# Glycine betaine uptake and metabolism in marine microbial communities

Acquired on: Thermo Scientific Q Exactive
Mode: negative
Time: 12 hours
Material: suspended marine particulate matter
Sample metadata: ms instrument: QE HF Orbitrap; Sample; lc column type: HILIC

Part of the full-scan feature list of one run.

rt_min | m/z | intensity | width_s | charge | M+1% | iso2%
0.40 | 116.024 | 8.0e5 | 5 | - | - | -
0.40 | 146.071 | 7.8e5 | 4 | - | - | -
0.40 | 138.066 | 7.5e5 | 6 | - | - | -
0.40 | 162.066 | 7.5e5 | 4 | - | - | -
0.40 | 144.056 | 7.4e5 | 7 | - | - | -
0.40 | 172.062 | 7.3e5 | 6 | - | - | -
0.40 | 99.019 | 7.2e5 | 4 | - | - | -
0.40 | 108.019 | 7.0e5 | 5 | - | - | -
0.40 | 107.024 | 6.9e5 | 5 | - | - | -
0.40 | 108.056 | 6.9e5 | 5 | - | - | -
0.40 | 96.055 | 6.7e5 | 5 | - | - | -
0.40 | 198.078 | 6.3e5 | 4 | - | - | -
0.40 | 173.082 | 6.2e5 | 4 | - | - | -
0.40 | 121.040 | 5.9e5 | 5 | - | - | -
0.40 | 69.008 | 5.9e5 | 6 | - | - | -
0.40 | 213.088 | 5.7e5 | 7 | - | - | -
0.40 | 97.039 | 5.5e5 | 4 | - | - | -
0.40 | 161.082 | 5.4e5 | 4 | - | - | -
0.40 | 187.062 | 5.3e5 | 6 | - | - | -
0.40 | 134.071 | 5.2e5 | 3 | - | - | -
0.40 | 202.073 | 5.1e5 | 6 | - | - | -
0.40 | 100.039 | 4.9e5 | 73 | - | - | -
0.40 | 149.046 | 4.7e5 | 5 | - | - | -
0.40 | 135.066 | 4.5e5 | 6 | - | - | -
0.40 | 160.051 | 4.5e5 | 5 | - | - | -
0.40 | 225.089 | 4.4e5 | 8 | - | - | -
0.40 | 89.013 | 4.3e5 | 5 | - | - | -
0.40 | 189.077 | 4.3e5 | 6 | - | - | -
0.40 | 135.055 | 4.2e5 | 5 | - | - | -
0.40 | 173.046 | 4.2e5 | 9 | - | - | -
0.40 | 190.073 | 4.2e5 | 6 | - | - | -
0.40 | 162.078 | 4.0e5 | 4 | - | - | -
0.40 | 184.062 | 3.9e5 | 8 | - | - | -
0.40 | 160.062 | 3.8e5 | 5 | - | - | -
0.40 | 185.082 | 3.5e5 | 3 | - | - | -
0.40 | 123.066 | 3.5e5 | 7 | - | - | -
0.40 | 119.060 | 3.3e5 | 6 | - | - | -
0.40 | 174.078 | 3.3e5 | 6 | - | - | -
0.40 | 201.078 | 3.2e5 | 5 | - | - | -
0.40 | 210.078 | 2.9e5 | 9 | - | - | -
0.40 | 191.093 | 2.8e5 | 6 | - | - | -
0.40 | 146.035 | 2.8e5 | 5 | - | - | -
0.40 | 239.105 | 2.6e5 | 6 | - | - | -
0.40 | 237.089 | 2.3e5 | 8 | - | - | -
0.40 | 152.046 | 2.2e5 | 8 | - | - | -
0.40 | 127.050 | 2.1e5 | 5 | - | - | -
0.40 | 188.093 | 2.0e5 | 8 | - | - | -
0.42 | 311.169 | 1.6e5 | 24 | - | - | -
0.42 | 101.034 | 1.2e5 | 16 | - | - | -
0.42 | 102.055 | 9.9e4 | 5 | - | - | -
0.45 | 227.913 | 2.0e5 | 9 | - | - | -
0.47 | 214.080 | 2.4e5 | 19 | - | - | -
0.47 | 60.974 | 1.7e5 | 17 | - | - | -
0.48 | 61.017 | 5.6e5 | 10 | - | - | -
0.52 | 227.908 | 1.8e5 | 8 | - | - | -
0.52 | 164.082 | 9.5e4 | 7 | - | - | -
0.53 | 60.957 | 3.0e5 | 17 | - | - | -
0.56 | 336.327 | 1.9e5 | 20 | - | - | -
0.56 | 157.011 | 1.1e5 | 11 | - | - | -
0.56 | 239.113 | 1.0e5 | 19 | - | - | -
0.58 | 122.966 | 9.8e4 | 8 | - | - | -
0.60 | 61.002 | 8.2e5 | 8 | - | - | -
0.61 | 146.024 | 8.1e4 | 9 | - | - | -
0.63 | 115.039 | 1.4e5 | 29 | - | - | -
0.63 | 102.055 | 1.4e5 | 23 | - | - | -
0.64 | 154.086 | 1.5e5 | 109 | - | - | -
0.66 | 160.051 | 2.2e5 | 8 | - | - | -
0.66 | 227.902 | 2.2e5 | 9 | - | - | -
0.66 | 109.051 | 1.8e5 | 7 | - | - | -
0.66 | 201.089 | 1.0e5 | 6 | - | - | -
0.67 | 186.078 | 7.6e5 | 8 | - | - | -
0.67 | 134.035 | 7.1e5 | 5 | - | - | -
0.67 | 159.067 | 6.8e5 | 8 | - | - | -
0.67 | 157.051 | 6.6e5 | 7 | - | - | -
0.67 | 195.905 | 1.2e5 | 27 | - | - | -
0.67 | 281.248 | 1.2e5 | 11 | - | - | -
0.69 | 163.062 | 9.6e5 | 5 | - | - | -
0.69 | 171.067 | 9.5e5 | 5 | - | - | -
0.69 | 131.035 | 9.3e5 | 6 | - | - | -
0.69 | 147.067 | 7.5e5 | 5 | - | - | -
0.69 | 110.035 | 7.4e5 | 5 | - | - | -
0.69 | 90.008 | 5.6e5 | 5 | - | - | -
0.69 | 76.987 | 5.4e5 | 12 | - | - | -
0.69 | 116.024 | 4.5e5 | 4 | - | - | -
0.69 | 165.077 | 3.2e5 | 9 | - | - | -
0.69 | 203.093 | 2.5e5 | 5 | - | - | -
0.69 | 125.034 | 2.2e5 | 20 | - | - | -
0.69 | 113.034 | 1.9e5 | 13 | - | - | -
0.69 | 174.066 | 1.6e5 | 21 | - | - | -
0.69 | 167.057 | 1.3e5 | 15 | - | - | -
0.71 | 142.040 | 1.2e5 | 8 | - | - | -
0.72 | 214.079 | 1.7e5 | 9 | - | - | -
0.72 | 89.023 | 1.3e5 | 12 | - | - | -
0.74 | 60.869 | 6.9e5 | 11 | - | - | -
0.74 | 66.008 | 6.3e5 | 11 | - | - | -
0.74 | 69.008 | 2.9e5 | 16 | - | - | -
0.74 | 74.023 | 2.5e5 | 14 | - | - | -
0.76 | 560.875 | 1.4e5 | 7 | - | - | -
0.76 | 239.140 | 1.1e5 | 5 | - | - | -
0.77 | 122.966 | 1.3e5 | 8 | - | - | -
0.77 | 146.054 | 1.2e5 | 11 | - | - | -
0.79 | 128.034 | 2.0e5 | 33 | - | - | -
0.82 | 156.056 | 2.2e5 | 9 | - | - | -
0.82 | 227.105 | 1.7e5 | 14 | - | - | -
0.82 | 224.094 | 1.6e5 | 13 | - | - | -
0.82 | 188.939 | 1.2e5 | 18 | - | - | -
0.84 | 107.036 | 8.0e5 | 6 | - | - | -
0.84 | 134.894 | 4.5e5 | 31 | - | - | -
0.85 | 146.965 | 1.2e5 | 21 | - | - | -
0.87 | 183.067 | 4.2e5 | 24 | - | - | -
0.87 | 227.892 | 2.1e5 | 15 | - | - | -
0.87 | 325.184 | 1.5e5 | 24 | - | - | -
0.87 | 169.051 | 1.4e5 | 11 | - | - | -
0.87 | 60.973 | 1.3e5 | 9 | - | - | -
0.88 | 65.997 | 5.4e5 | 7 | - | - | -
0.88 | 61.027 | 3.4e5 | 38 | - | - | -
0.88 | 137.035 | 2.0e5 | 12 | - | - | -
0.88 | 152.046 | 1.7e5 | 9 | - | - | -
0.90 | 60.869 | 7.4e5 | 13 | - | - | -
0.90 | 61.010 | 1.6e5 | 12 | - | - | -
0.90 | 98.035 | 1.4e5 | 23 | - | - | -
0.92 | 214.080 | 2.5e5 | 17 | - | - | -
0.92 | 60.957 | 2.2e5 | 6 | - | - | -
0.98 | 560.875 | 2.1e5 | 23 | - | - | -
0.98 | 115.002 | 1.2e5 | 7 | - | - | -
0.99 | 162.066 | 5.8e5 | 14 | - | - | -
0.99 | 123.066 | 4.5e5 | 24 | - | - | -
0.99 | 111.019 | 2.5e5 | 42 | - | - | -
0.99 | 110.043 | 2.2e5 | 37 | - | - | -
0.99 | 166.061 | 1.6e5 | 27 | - | - | -
0.99 | 94.040 | 1.5e5 | 11 | - | - | -
1.01 | 61.005 | 2.4e5 | 8 | - | - | -
1.01 | 80.010 | 1.8e5 | 37 | - | - | -
1.03 | 82.029 | 8.8e5 | 12 | - | - | -
1.03 | 99.019 | 6.1e5 | 9 | - | - | -
1.03 | 113.034 | 1.1e5 | 23 | - | - | -
1.03 | 127.050 | 1.1e5 | 4 | - | - | -
1.04 | 150.066 | 9.8e5 | 12 | - | - | -
1.04 | 147.067 | 9.3e5 | 12 | - | - | -
1.04 | 146.071 | 6.6e5 | 7 | - | - | -
1.04 | 144.056 | 5.8e5 | 13 | - | - | -
1.04 | 116.024 | 5.5e5 | 10 | - | - | -
1.04 | 93.008 | 5.4e5 | 13 | - | - | -
1.04 | 89.013 | 4.7e5 | 9 | - | - | -
1.04 | 156.056 | 4.1e5 | 9 | - | - | -
1.04 | 210.078 | 3.8e5 | 14 | - | - | -
1.04 | 173.046 | 3.4e5 | 30 | - | - | -
1.04 | 174.066 | 3.3e5 | 7 | - | - | -
1.04 | 158.046 | 3.2e5 | 8 | - | - | -
1.04 | 133.040 | 3.1e5 | 10 | - | - | -
1.04 | 142.040 | 2.9e5 | 9 | - | - | -
1.04 | 155.035 | 2.8e5 | 7 | - | - | -
1.04 | 169.051 | 2.8e5 | 15 | - | - | -
1.04 | 201.078 | 2.7e5 | 12 | - | - | -
1.04 | 201.089 | 2.5e5 | 9 | - | - | -
1.04 | 255.100 | 2.2e5 | 10 | - | - | -
1.04 | 237.089 | 2.2e5 | 23 | - | - | -
1.04 | 229.084 | 1.9e5 | 7 | - | - | -
1.04 | 199.062 | 1.6e5 | 9 | - | - | -
1.04 | 200.057 | 1.6e5 | 17 | - | - | -
1.04 | 121.059 | 1.5e5 | 7 | - | - | -
1.04 | 223.073 | 1.5e5 | 9 | - | - | -
1.04 | 149.082 | 1.5e5 | 9 | - | - | -
1.04 | 170.046 | 1.5e5 | 9 | - | - | -
1.04 | 187.073 | 1.4e5 | 15 | - | - | -
1.04 | 102.055 | 1.2e5 | 6 | - | - | -
1.09 | 134.035 | 9.6e5 | 12 | - | - | -
1.09 | 122.035 | 8.7e5 | 15 | - | - | -
1.09 | 198.078 | 6.0e5 | 7 | - | - | -
1.09 | 119.060 | 4.9e5 | 9 | - | - | -
1.09 | 121.040 | 4.7e5 | 11 | - | - | -
1.09 | 225.089 | 4.0e5 | 13 | - | - | -
1.09 | 184.062 | 3.7e5 | 12 | - | - | -
1.09 | 216.089 | 3.6e5 | 11 | - | - | -
1.09 | 160.051 | 3.4e5 | 11 | - | - | -
1.09 | 188.093 | 3.3e5 | 9 | - | - | -
1.09 | 146.035 | 3.0e5 | 22 | - | - | -
1.09 | 119.024 | 3.0e5 | 10 | - | - | -
1.09 | 228.089 | 2.8e5 | 15 | - | - | -
1.09 | 135.055 | 2.7e5 | 25 | - | - | -
1.09 | 158.071 | 2.6e5 | 12 | - | - | -
1.09 | 204.089 | 2.6e5 | 23 | - | - | -
1.09 | 191.093 | 2.5e5 | 40 | - | - | -
1.09 | 199.073 | 2.5e5 | 18 | - | - | -
1.09 | 227.105 | 2.3e5 | 12 | - | - | -
1.09 | 143.035 | 2.2e5 | 11 | - | - | -
1.09 | 147.030 | 2.1e5 | 9 | - | - | -
1.09 | 203.093 | 2.0e5 | 12 | - | - | -
1.09 | 218.104 | 1.8e5 | 12 | - | - | -
1.09 | 311.169 | 1.7e5 | 77 | - | - | -
1.09 | 146.054 | 1.7e5 | 10 | - | - | -
1.09 | 158.035 | 1.7e5 | 10 | - | - | -
1.09 | 122.071 | 1.7e5 | 9 | - | - | -
1.09 | 135.030 | 1.5e5 | 11 | - | - | -
1.09 | 205.073 | 1.3e5 | 9 | - | - | -
1.09 | 252.100 | 1.2e5 | 9 | - | - | -
1.09 | 137.939 | 1.2e5 | 74 | - | - | -
1.10 | 173.082 | 7.1e5 | 7 | - | - | -
1.10 | 177.077 | 6.4e5 | 7 | - | - | -
1.10 | 108.055 | 5.1e5 | 8 | - | - | -
1.10 | 189.077 | 5.0e5 | 12 | - | - | -
1.10 | 149.046 | 4.8e5 | 12 | - | - | -
1.10 | 108.019 | 4.5e5 | 12 | - | - | -
1.10 | 187.062 | 3.7e5 | 5 | - | - | -
1.10 | 174.078 | 3.4e5 | 34 | - | - | -
1.10 | 161.046 | 3.1e5 | 7 | - | - | -
1.10 | 61.027 | 2.8e5 | 5 | - | - | -
1.10 | 94.029 | 2.2e5 | 23 | - | - | -
1.10 | 188.057 | 2.1e5 | 10 | - | - | -
1.12 | 242.104 | 1.1e5 | 11 | - | - | -
1.14 | 111.055 | 9.2e5 | 12 | - | - | -
1.14 | 110.035 | 8.9e5 | 11 | - | - | -
1.14 | 66.008 | 8.7e5 | 20 | - | - | -
1.14 | 124.050 | 7.1e5 | 13 | - | - | -
1.14 | 107.024 | 6.4e5 | 6 | - | - | -
1.14 | 96.055 | 6.2e5 | 12 | - | - | -
1.14 | 138.066 | 5.9e5 | 7 | - | - | -
1.14 | 172.062 | 5.9e5 | 15 | - | - | -
1.14 | 95.024 | 5.6e5 | 23 | - | - | -
1.14 | 134.071 | 5.1e5 | 13 | - | - | -
1.14 | 97.039 | 4.5e5 | 25 | - | - | -
1.14 | 160.062 | 3.6e5 | 16 | - | - | -
1.14 | 161.082 | 3.6e5 | 28 | - | - | -
1.14 | 185.082 | 3.3e5 | 13 | - | - | -
1.15 | 227.885 | 2.1e5 | 15 | - | - | -
1.18 | 60.870 | 8.0e5 | 9 | - | - | -
1.20 | 90.970 | 9.7e4 | 16 | - | - | -
1.23 | 60.869 | 6.9e5 | 7 | - | - | -
1.23 | 214.080 | 1.9e5 | 24 | - | - | -
1.23 | 138.909 | 1.0e5 | 8 | - | - | -
1.24 | 204.088 | 1.8e5 | 12 | - | - | -
1.26 | 100.003 | 1.4e5 | 18 | - | - | -
1.29 | 60.975 | 1.6e5 | 7 | - | - | -
1.29 | 61.037 | 1.4e5 | 9 | - | - | -
1.31 | 61.005 | 3.0e5 | 36 | - | - | -
1.31 | 227.877 | 2.1e5 | 22 | - | - | -
1.31 | 95.979 | 1.6e5 | 29 | - | - | -
1.31 | 108.038 | 1.5e5 | 12 | - | - | -
1.31 | 115.039 | 1.2e5 | 22 | - | - | -
1.31 | 188.939 | 1.1e5 | 30 | - | - | -
1.31 | 325.184 | 1.0e5 | 6 | - | - | -
1.32 | 60.869 | 5.2e5 | 14 | - | - | -
1.34 | 200.093 | 3.7e5 | 12 | - | - | -
1.34 | 211.073 | 2.2e5 | 10 | - | - | -
1.34 | 158.071 | 2.2e5 | 14 | - | - | -
1.34 | 196.062 | 2.1e5 | 9 | - | - | -
1.34 | 188.057 | 1.9e5 | 10 | - | - | -
1.34 | 164.082 | 1.8e5 | 24 | - | - | -
1.34 | 227.105 | 1.7e5 | 7 | - | - | -
1.34 | 201.089 | 1.7e5 | 9 | - | - | -
1.34 | 237.089 | 1.7e5 | 16 | - | - | -
1.34 | 142.040 | 1.4e5 | 10 | - | - | -
1.34 | 92.032 | 1.4e5 | 10 | - | - | -
1.35 | 87.008 | 1.5e5 | 38 | - | - | -
1.37 | 281.248 | 9.6e4 | 6 | - | - | -
1.39 | 175.062 | 4.9e5 | 10 | - | - | -
1.39 | 135.066 | 4.0e5 | 10 | - | - | -
1.39 | 174.078 | 3.8e5 | 12 | - | - | -
1.39 | 135.030 | 1.9e5 | 8 | - | - | -
1.39 | 134.059 | 1.5e5 | 9 | - | - | -
1.39 | 151.062 | 1.4e5 | 14 | - | - | -
1.39 | 255.100 | 1.2e5 | 10 | - | - | -
1.39 | 176.082 | 1.2e5 | 7 | - | - | -
1.39 | 229.084 | 9.9e4 | 13 | - | - | -
1.40 | 82.029 | 6.6e5 | 7 | - | - | -
1.40 | 111.055 | 4.8e5 | 7 | - | - | -
1.40 | 109.051 | 2.3e5 | 45 | - | - | -
1.40 | 133.040 | 2.1e5 | 10 | - | - | -
1.40 | 74.023 | 1.8e5 | 12 | - | - | -
1.40 | 157.011 | 1.3e5 | 8 | - | - | -
1.42 | 61.027 | 3.1e5 | 10 | - | - | -
1.42 | 162.959 | 2.0e5 | 36 | - | - | -
1.46 | 60.957 | 3.4e5 | 19 | - | - | -
1.48 | 214.080 | 2.2e5 | 32 | - | - | -
1.49 | 88.003 | 1.5e5 | 51 | - | - | -
1.49 | 102.055 | 1.3e5 | 10 | - | - | -
1.53 | 60.957 | 2.3e5 | 8 | - | - | -
1.53 | 239.140 | 1.4e5 | 21 | - | - | -
1.54 | 156.056 | 2.5e5 | 23 | - | - | -
1.56 | 61.027 | 2.7e5 | 12 | - | - | -
1.57 | 158.046 | 1.8e5 | 19 | - | - | -
1.57 | 204.088 | 1.7e5 | 18 | - | - | -
1.57 | 108.038 | 1.6e5 | 18 | - | - | -
1.59 | 60.870 | 7.7e5 | 9 | - | - | -
1.59 | 227.870 | 2.1e5 | 18 | - | - | -
1.60 | 151.062 | 1.6e5 | 12 | - | - | -
1.60 | 96.008 | 1.4e5 | 29 | - | - | -
1.62 | 72.992 | 1.3e5 | 30 | - | - | -
1.62 | 122.966 | 1.3e5 | 16 | - | - | -
1.63 | 87.019 | 1.4e5 | 19 | - | - | -
1.65 | 325.184 | 1.5e5 | 6 | - | - | -
1.67 | 68.013 | 7.4e5 | 12 | - | - | -
1.67 | 82.029 | 6.7e5 | 11 | - | - | -
1.67 | 66.008 | 5.6e5 | 10 | - | - | -
1.67 | 99.019 | 5.2e5 | 7 | - | - | -
1.67 | 65.997 | 4.6e5 | 8 | - | - | -
1.67 | 76.987 | 4.3e5 | 4 | - | - | -
1.67 | 138.066 | 4.0e5 | 16 | - | - | -
1.67 | 93.008 | 3.6e5 | 15 | - | - | -
1.67 | 123.066 | 2.9e5 | 16 | - | - | -
1.67 | 67.029 | 2.5e5 | 11 | - | - | -
1.67 | 133.040 | 2.0e5 | 17 | - | - | -
1.67 | 104.024 | 2.0e5 | 8 | - | - | -
1.67 | 94.029 | 1.5e5 | 10 | - | - | -
1.67 | 113.034 | 1.3e5 | 20 | - | - | -
1.67 | 150.030 | 1.1e5 | 8 | - | - | -
1.67 | 110.043 | 1.1e5 | 12 | - | - | -
1.70 | 61.017 | 5.9e5 | 11 | - | - | -
1.71 | 61.016 | 9.7e5 | 6 | - | - | -
1.71 | 144.964 | 7.2e5 | 5 | - | - | -
1.71 | 109.051 | 2.1e5 | 12 | - | - | -
1.71 | 164.082 | 1.7e5 | 10 | - | - | -
1.71 | 199.073 | 1.6e5 | 14 | - | - | -
1.73 | 560.876 | 2.1e5 | 14 | - | - | -
1.73 | 135.055 | 1.6e5 | 11 | - | - | -
1.73 | 140.045 | 8.0e4 | 10 | - | - | -
1.74 | 171.067 | 9.1e5 | 6 | - | - | -
1.74 | 157.051 | 8.8e5 | 6 | - | - | -
1.74 | 146.071 | 4.9e5 | 6 | - | - | -
1.74 | 90.009 | 4.7e5 | 8 | - | - | -
1.74 | 116.024 | 4.5e5 | 8 | - | - | -
1.74 | 135.066 | 4.0e5 | 19 | - | - | -
1.74 | 89.013 | 2.8e5 | 4 | - | - | -
1.74 | 174.066 | 2.6e5 | 15 | - | - | -
1.74 | 165.077 | 2.0e5 | 15 | - | - | -
1.74 | 63.999 | 1.4e5 | 7 | - | - | -
1.74 | 243.100 | 1.2e5 | 18 | - | - | -
1.74 | 117.045 | 1.2e5 | 7 | - | - | -
1.74 | 137.034 | 1.1e5 | 6 | - | - | -
1.77 | 60.957 | 2.3e5 | 7 | - | - | -
1.77 | 188.093 | 1.9e5 | 7 | - | - | -
1.79 | 60.869 | 6.8e5 | 7 | - | - | -
1.81 | 102.055 | 1.2e5 | 23 | - | - | -
1.82 | 162.981 | 3.2e5 | 6 | - | - | -
1.82 | 297.147 | 2.0e5 | 5 | - | - | -
1.85 | 210.078 | 1.2e5 | 7 | - | - | -
1.87 | 60.869 | 6.3e5 | 8 | - | - | -
1.87 | 293.176 | 3.8e5 | 33 | - | - | -
1.87 | 239.140 | 1.4e5 | 11 | - | - | -
1.88 | 187.133 | 1.6e5 | 8 | - | - | -
1.90 | 61.017 | 5.5e5 | 16 | - | - | -
1.90 | 61.006 | 1.8e5 | 8 | - | - | -
1.90 | 87.007 | 1.7e5 | 11 | - | - | -
1.90 | 141.000 | 1.4e5 | 28 | - | - | -
1.92 | 121.051 | 6.8e5 | 8 | - | - | -
1.92 | 66.008 | 6.4e5 | 7 | - | - | -
1.92 | 122.035 | 5.3e5 | 5 | - | - | -
1.92 | 175.062 | 4.3e5 | 5 | - | - | -
1.92 | 67.029 | 2.0e5 | 9 | - | - | -
1.92 | 190.073 | 1.8e5 | 9 | - | - | -
1.92 | 216.089 | 1.7e5 | 7 | - | - | -
1.92 | 281.248 | 1.2e5 | 11 | - | - | -
1.93 | 162.078 | 2.1e5 | 12 | - | - | -
1.95 | 173.117 | 3.9e5 | 7 | - | - | -
1.98 | 560.875 | 1.5e5 | 9 | - | - | -
1.99 | 227.864 | 2.0e5 | 28 | - | - | -
1.99 | 336.327 | 1.5e5 | 11 | - | - | -
1.99 | 96.969 | 9.4e4 | 11 | - | - | -
1.99 | 137.939 | 8.2e4 | 6 | - | - | -
2.01 | 160.910 | 3.2e5 | 6 | - | - | -
2.01 | 188.939 | 1.5e5 | 41 | - | - | -
2.03 | 158.911 | 2.1e5 | 11 | - | - | -
2.04 | 90.970 | 1.5e5 | 8 | - | - | -
2.06 | 159.102 | 1.9e5 | 10 | - | - | -
2.06 | 80.916 | 1.1e5 | 8 | - | - | -
2.07 | 148.051 | 5.3e5 | 4 | - | - | -
2.09 | 171.138 | 4.2e5 | 24 | - | - | -
2.09 | 185.027 | 9.3e4 | 6 | - | - | -
2.10 | 112.984 | 4.5e5 | 6 | - | - | -
2.10 | 80.010 | 1.7e5 | 83 | - | - | -
2.12 | 207.012 | 2.5e5 | 7 | - | - | -
2.12 | 61.009 | 1.8e5 | 23 | - | - | -
2.12 | 311.169 | 1.7e5 | 33 | - | - | -
2.12 | 325.184 | 1.2e5 | 15 | - | - | -
2.13 | 87.007 | 1.4e5 | 32 | - | - | -
2.15 | 121.051 | 9.1e5 | 3 | - | - | -
2.15 | 133.051 | 8.9e5 | 3 | - | - | -
2.15 | 136.050 | 8.6e5 | 5 | - | - | -
2.15 | 148.051 | 8.4e5 | 3 | - | - | -
2.15 | 157.051 | 8.3e5 | 6 | - | - | -
2.15 | 68.013 | 8.3e5 | 4 | - | - | -
2.15 | 131.035 | 8.0e5 | 8 | - | - | -
2.15 | 150.066 | 7.6e5 | 5 | - | - | -
2.15 | 171.067 | 7.0e5 | 6 | - | - | -
2.15 | 111.055 | 6.6e5 | 4 | - | - | -
2.15 | 118.040 | 6.4e5 | 4 | - | - | -
2.15 | 95.024 | 5.8e5 | 6 | - | - | -
2.15 | 108.019 | 5.2e5 | 4 | - | - | -
2.15 | 124.050 | 5.1e5 | 7 | - | - | -
2.15 | 177.077 | 4.5e5 | 10 | - | - | -
2.15 | 107.024 | 4.4e5 | 8 | - | - | -
2.15 | 134.071 | 4.1e5 | 8 | - | - | -
2.15 | 173.082 | 4.0e5 | 7 | - | - | -
2.15 | 96.055 | 4.0e5 | 7 | - | - | -
2.15 | 135.066 | 3.6e5 | 14 | - | - | -
2.15 | 172.062 | 3.5e5 | 8 | - | - | -
2.15 | 108.055 | 3.5e5 | 7 | - | - | -
2.15 | 97.039 | 3.4e5 | 5 | - | - | -
2.15 | 162.077 | 3.3e5 | 3 | - | - | -
2.15 | 149.046 | 2.9e5 | 14 | - | - | -
